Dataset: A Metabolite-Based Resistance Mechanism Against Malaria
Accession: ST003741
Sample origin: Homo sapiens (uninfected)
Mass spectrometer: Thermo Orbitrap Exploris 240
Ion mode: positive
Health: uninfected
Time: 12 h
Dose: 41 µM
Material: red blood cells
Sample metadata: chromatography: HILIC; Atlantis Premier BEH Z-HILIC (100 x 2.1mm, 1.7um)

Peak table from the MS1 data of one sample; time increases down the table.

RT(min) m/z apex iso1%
14.29 805.5812 8.2e4 -
14.29 800.1039 8.0e4 -
14.29 839.4417 7.7e4 -
14.29 755.6499 7.1e4 -
14.30 375.3211 1.4e5 -
14.30 794.7352 1.0e5 -
14.30 796.1033 1.0e5 -
14.30 891.4112 8.6e4 -
14.30 887.5246 6.9e4 -
14.30 885.6331 6.1e4 -
14.32 896.5264 1.3e5 -
14.32 894.0534 1.1e5 -
14.32 894.6995 1.0e5 -
14.32 893.5882 9.2e4 -
14.32 794.9464 8.7e4 -
14.32 251.1849 8.6e4 -
14.32 888.8795 7.5e4 -
14.32 848.1634 6.5e4 -
14.32 796.5779 6.1e4 -
14.33 721.3349 2.0e5 -
14.33 896.6434 1.4e5 -
14.33 840.7215 1.3e5 -
14.33 892.8210 1.1e5 -
14.33 759.6523 1.0e5 -
14.33 721.0968 9.4e4 -
14.33 885.5796 8.5e4 -
14.33 885.6875 6.6e4 -
14.35 838.9440 1.2e5 -
14.35 799.6335 1.1e5 -
14.35 261.0366 1.1e5 -
14.35 891.7044 9.4e4 -
14.36 194.1172 3.1e5 -
14.36 799.0523 1.6e5 -
14.36 802.2611 1.0e5 -
14.36 842.2223 8.8e4 -
14.36 886.4667 6.6e4 -
14.38 798.9983 1.4e5 -
14.38 798.6316 1.2e5 -
14.38 846.7746 1.2e5 -
14.38 893.5283 1.1e5 -
14.38 799.8933 6.7e4 -
14.38 837.2723 6.4e4 -
14.39 723.2395 1.2e5 -
14.39 723.2877 1.1e5 -
14.39 847.1631 8.6e4 -
14.39 887.4072 7.7e4 -
14.39 882.5763 7.4e4 -
14.39 462.1936 6.8e4 -
14.39 839.3327 6.4e4 -
14.41 850.2260 9.7e4 -
14.41 888.8218 7.6e4 -
14.41 888.2928 7.6e4 -
14.41 887.4675 6.8e4 -
14.42 893.1161 1.9e5 -
14.42 850.3356 9.3e4 -
14.42 805.6860 5.9e4 -
14.44 844.2729 1.6e5 -
14.44 843.2753 1.3e5 -
14.44 802.2076 1.1e5 -
14.44 844.2179 1.1e5 -
14.44 234.1445 8.5e4 -
14.44 857.7695 8.0e4 -
14.44 759.7526 7.8e4 -
14.46 800.2614 1.2e5 -
14.46 893.8199 1.1e5 -
14.46 779.7913 8.4e4 -
14.47 889.5865 1.0e5 -
14.47 796.6834 6.3e4 -
14.47 850.5580 6.1e4 -
14.49 837.3860 9.3e4 -
14.49 888.3493 9.1e4 -
14.49 891.3532 9.0e4 84
14.49 896.2908 9.0e4 -
14.49 799.7884 8.4e4 -
14.49 843.1090 7.9e4 -
14.49 845.7741 6.7e4 -
14.50 800.0493 1.3e5 -
14.50 794.6824 1.3e5 -
14.50 721.0485 1.1e5 -
14.50 847.2748 1.1e5 -
14.50 843.1666 1.0e5 -
14.50 838.1630 9.6e4 117
14.50 756.4988 9.2e4 139
14.50 885.6873 9.1e4 -
14.50 850.6127 8.6e4 -
14.50 837.7786 7.4e4 109
14.50 885.5782 7.1e4 -
14.52 839.7199 1.3e5 -
14.52 896.5851 1.1e5 -
14.52 890.2916 1.1e5 -
14.52 893.9385 9.2e4 -
14.53 841.9435 1.1e5 -
14.53 801.5259 1.1e5 -
14.53 802.1554 1.0e5 -
14.53 844.8862 9.1e4 -
14.53 888.0552 7.9e4 -
14.53 894.5841 6.7e4 -
14.53 845.2202 6.5e4 -
14.53 245.2332 6.4e4 -
14.55 837.8846 1.0e5 -
14.55 758.5007 8.5e4 -
14.55 891.4110 7.8e4 -
14.55 848.1625 7.2e4 -
14.56 721.2396 2.0e5 -
14.56 839.5511 9.3e4 -
14.56 802.3663 8.2e4 -
14.56 850.3895 6.7e4 -
14.58 723.1442 1.2e5 -
14.58 758.2010 7.9e4 -
14.59 850.2804 1.2e5 -
14.59 839.4993 1.0e5 -
14.59 838.4402 1.0e5 -
14.59 837.9414 9.2e4 131
14.59 758.9000 6.3e4 -
14.61 795.6306 7.6e4 -
14.61 847.1622 5.9e4 -
14.62 794.8935 1.4e5 -
14.62 756.4495 1.0e5 -
14.62 858.1136 6.5e4 -
14.62 896.3708 5.9e4 -
14.64 889.9994 1.0e5 -
14.64 887.5841 6.1e4 -
14.66 798.1580 1.6e5 -
14.66 894.2308 1.4e5 -
14.66 794.5769 1.2e5 -
14.66 799.8916 1.1e5 -
14.66 794.9460 1.1e5 -
14.66 893.6456 1.1e5 -
14.66 892.5273 9.2e4 -
14.66 893.5287 8.9e4 -
14.66 895.5257 7.9e4 -
14.67 194.1172 3.1e5 -
14.67 800.2084 1.5e5 -
14.67 846.9416 1.5e5 -
14.67 798.5251 1.1e5 -
14.67 893.8770 1.1e5 -
14.67 858.3912 1.1e5 -
14.67 801.3136 1.1e5 -
14.67 758.4501 9.2e4 -
14.67 887.4679 8.7e4 -
14.67 795.5247 7.6e4 -
14.69 798.9462 1.6e5 -
14.69 797.6323 1.2e5 -
14.69 890.1757 1.1e5 -
14.69 797.5794 9.5e4 -
14.69 889.1177 8.7e4 -
14.69 758.7015 8.6e4 -
14.69 850.5013 8.4e4 -
14.69 839.3345 8.1e4 156
14.69 802.2601 8.1e4 -
14.69 843.0555 6.9e4 -
14.70 896.7038 1.1e5 -
14.70 844.7745 1.0e5 -
14.70 805.7915 8.6e4 -
14.70 802.2076 8.4e4 -
14.70 846.4965 7.5e4 -
14.70 798.6856 7.0e4 -
14.70 837.2723 6.6e4 -
14.72 798.1053 1.8e5 -
14.72 688.5017 1.1e5 -
14.72 846.6071 1.1e5 -
14.72 802.4192 8.5e4 -
14.72 886.5245 8.4e4 -
14.72 838.4977 7.4e4 -
14.73 721.1920 2.6e5 -
14.73 844.1640 1.4e5 -
14.73 793.9970 1.1e5 -
14.73 795.5776 8.4e4 -
14.73 795.0526 8.0e4 -
14.73 895.4067 7.4e4 -
14.73 887.1732 7.3e4 -
14.73 759.9485 5.9e4 -
14.75 892.3522 1.5e5 -
14.75 843.0000 1.2e5 -
14.75 839.1091 1.1e5 132
14.75 805.4760 1.0e5 -
14.75 760.1487 7.3e4 -
14.75 857.8700 5.9e4 -
14.76 798.9982 1.7e5 -
14.76 844.1088 1.6e5 -
14.76 888.3512 1.2e5 -
14.76 799.8395 1.2e5 -
14.76 801.2609 1.1e5 -
14.76 800.3138 1.1e5 -
14.76 844.0578 9.7e4 -
14.76 839.9434 7.7e4 -
14.76 889.4670 6.2e4 -
14.78 427.0945 5.1e5 14
14.78 431.1017 3.8e5 -
14.78 893.1167 2.7e5 -
14.78 759.5017 2.6e5 -
14.78 723.1445 1.7e5 -
14.78 723.2879 1.6e5 -
14.78 723.1925 1.5e5 -
14.78 796.4213 1.5e5 -
14.78 794.6303 1.4e5 -
14.78 839.2194 1.2e5 -
14.78 888.4094 1.1e5 -
14.78 839.8847 9.6e4 -
14.78 449.0764 9.4e4 -
14.78 721.0485 8.8e4 -
14.78 839.8336 7.7e4 -
14.78 453.0835 6.7e4 -
14.79 888.0560 1.5e5 -
14.79 894.4083 1.5e5 -
14.79 799.7376 1.0e5 -
14.79 886.4660 9.8e4 -
14.79 887.5848 9.7e4 -
14.79 885.5227 9.5e4 -
14.79 887.8797 8.9e4 -
14.79 885.6862 8.3e4 -
14.79 888.9389 6.2e4 -
14.81 798.5794 1.1e5 -
14.81 760.2503 1.0e5 -
14.81 805.6351 9.1e4 -
14.81 795.2100 7.9e4 -
14.81 104.0704 5.9e4 -
14.83 892.9974 2.1e5 -
14.83 840.7220 1.5e5 -
14.83 892.7618 1.5e5 -
14.83 892.5879 1.4e5 -
14.83 850.1674 1.2e5 -
14.83 887.2921 1.1e5 -
14.83 795.9459 1.1e5 -
14.83 888.5871 1.0e5 -
14.83 891.4102 9.9e4 -
14.83 758.6006 9.4e4 -
14.83 795.4706 9.0e4 -
14.83 850.1137 8.6e4 -
14.83 845.3852 7.3e4 -
14.84 893.1764 2.5e5 -
14.84 794.8934 1.6e5 -
14.84 800.4199 1.2e5 -
14.84 896.6430 1.2e5 -
14.84 794.0512 1.2e5 -
14.84 837.8319 8.1e4 -
14.84 798.8397 6.8e4 -
14.84 794.9971 6.2e4 -
14.86 896.4088 1.6e5 -
14.86 846.5518 1.2e5 -
14.86 805.5816 1.0e5 -
14.86 894.4684 8.6e4 -
14.86 758.7015 6.1e4 -
14.87 723.3353 1.6e5 -
14.89 757.6015 2.5e5 -
14.89 891.9395 2.0e5 -
14.89 839.6104 1.5e5 -
14.89 802.3654 1.3e5 -
14.89 845.8287 1.0e5 -
14.89 837.1087 8.6e4 -
14.89 754.8989 8.1e4 -
14.90 802.3138 1.6e5 -
14.90 842.0540 1.5e5 -
14.90 798.1573 1.4e5 -
14.90 779.3352 1.3e5 -
14.90 887.4076 1.2e5 -
14.90 845.0527 1.2e5 -
14.90 802.2615 9.8e4 -
14.90 849.1625 7.8e4 -
14.90 758.2004 7.7e4 -
14.90 795.5265 7.7e4 -
14.90 882.5216 7.1e4 -
14.90 368.2192 7.0e4 -
14.92 836.2236 1.2e5 -
14.92 798.9471 1.0e5 -
14.92 793.8385 9.1e4 -
14.93 800.1024 1.5e5 -
14.93 897.1125 1.3e5 -
14.93 796.6310 1.3e5 -
14.93 837.9420 1.0e5 -
14.93 800.5262 8.6e4 -
14.93 897.9942 6.3e4 -
14.95 799.9432 1.8e5 -
14.95 891.6467 1.6e5 -
14.95 212.0427 1.3e5 -
14.95 890.2912 8.8e4 -
14.95 756.5510 6.5e4 -
14.96 723.3832 2.5e5 -
14.96 842.4987 2.4e5 -
14.96 839.0538 2.1e5 -
14.96 885.5772 1.9e5 -
14.96 896.5846 1.4e5 -
14.96 840.7772 1.4e5 -
14.96 844.8308 1.4e5 -
14.96 798.7885 9.5e4 -
14.96 800.5782 8.7e4 -
14.98 757.0508 3.0e5 -
14.98 723.4787 1.7e5 -
14.98 796.6840 1.5e5 -
14.98 887.4669 1.4e5 -
14.98 892.2933 1.4e5 -
14.98 838.4975 1.3e5 -
14.98 848.0518 1.3e5 -
14.98 887.9379 1.2e5 -
14.98 800.4720 9.0e4 -
14.98 802.5234 8.7e4 -
14.98 843.0553 7.7e4 -
14.98 793.3671 7.7e4 -
14.99 843.8894 3.0e5 24
14.99 798.6853 1.2e5 -
14.99 849.9374 7.9e4 -
14.99 802.6286 7.1e4 -
14.99 848.8856 6.2e4 -
15.01 114.0660 3.8e5 -
15.01 801.3653 1.1e5 -
15.01 837.3300 9.8e4 -
15.01 146.0809 6.2e4 -
15.03 893.9948 1.4e5 -
15.03 757.7016 1.3e5 -
15.03 843.2195 1.1e5 -
15.03 794.3150 9.9e4 -
15.04 167.0125 4.3e5 -
15.04 844.4402 2.6e5 30
15.04 758.5002 2.0e5 -
15.04 756.3991 1.3e5 -
15.04 892.3530 1.2e5 -
15.04 888.4092 1.1e5 -
15.04 805.6873 1.1e5 -
15.04 896.7008 8.9e4 -
15.04 795.4739 7.7e4 -
15.06 892.9386 2.6e5 -
15.06 842.9434 2.1e5 -
15.06 794.6827 2.1e5 -
15.06 798.5262 1.7e5 -
15.06 893.7617 1.6e5 -
15.06 839.8317 1.2e5 155
15.06 794.1572 9.8e4 -
15.06 794.2631 8.5e4 -
15.07 843.4994 5.6e5 -
15.07 896.7611 1.5e5 -
15.07 798.8935 1.3e5 -
15.07 896.3477 1.3e5 -
15.07 795.5248 1.1e5 -
15.07 97.0758 6.3e4 -
15.09 838.1634 2.0e5 -
15.09 846.6622 1.6e5 -
15.09 794.9457 1.5e5 -
15.09 795.0511 1.5e5 -
15.09 842.8879 1.4e5 -
15.09 837.1076 1.3e5 -
15.09 802.4191 1.2e5 -
15.09 889.1168 1.1e5 -
15.09 797.7367 1.0e5 -
15.09 838.4405 8.8e4 -
15.09 802.4710 7.8e4 -
15.09 793.2611 7.2e4 -
15.10 798.6321 2.0e5 -
15.10 800.3140 1.9e5 -
15.10 794.6296 1.8e5 -
15.10 799.8412 1.7e5 -
15.10 893.5863 1.5e5 70
15.10 839.5540 1.1e5 -
15.10 888.9966 1.1e5 -
15.10 793.2077 1.1e5 -
15.10 837.3860 1.1e5 -
15.10 844.9987 9.4e4 -
15.10 857.8700 8.5e4 -
15.10 887.7040 6.1e4 -
15.12 846.7755 1.8e5 -
15.12 844.0552 1.6e5 -
15.12 759.7522 1.1e5 -
15.12 758.4005 9.7e4 -
15.12 849.3865 7.5e4 -
15.13 896.4679 1.4e5 -
15.13 838.4974 1.2e5 -
15.15 890.0575 2.1e5 -
15.15 798.3160 1.5e5 -
15.15 892.1755 1.4e5 -
15.15 894.2900 1.3e5 65
15.15 714.6417 1.1e5 -
15.15 889.5266 1.1e5 -
15.15 895.4670 7.5e4 -
15.15 805.8983 6.8e4 -
15.16 756.5011 1.7e5 -
15.16 885.7437 1.4e5 -
15.16 839.8880 1.4e5 -
15.16 839.2762 1.4e5 -
15.16 850.2245 1.3e5 -
15.16 842.9997 1.3e5 -
15.16 795.5779 1.2e5 -
15.16 796.5795 1.1e5 -
15.16 805.7372 9.8e4 -
15.16 836.2253 9.1e4 -
15.16 882.6873 8.9e4 -
15.16 893.8767 8.1e4 -
15.18 760.0982 2.1e5 -
15.18 839.7199 1.8e5 -
15.18 797.9480 1.8e5 75
15.18 794.2602 1.6e5 -
15.18 756.4509 1.5e5 -
15.18 839.4988 1.5e5 -
15.18 888.7050 1.2e5 -
15.18 892.3505 1.0e5 -
15.18 845.6065 8.8e4 -
15.19 894.2307 1.6e5 -
15.19 721.0488 1.5e5 -
15.19 840.8334 1.3e5 -
15.19 892.8201 1.1e5 -
15.21 888.4688 1.3e5 -
15.21 845.0526 1.1e5 -
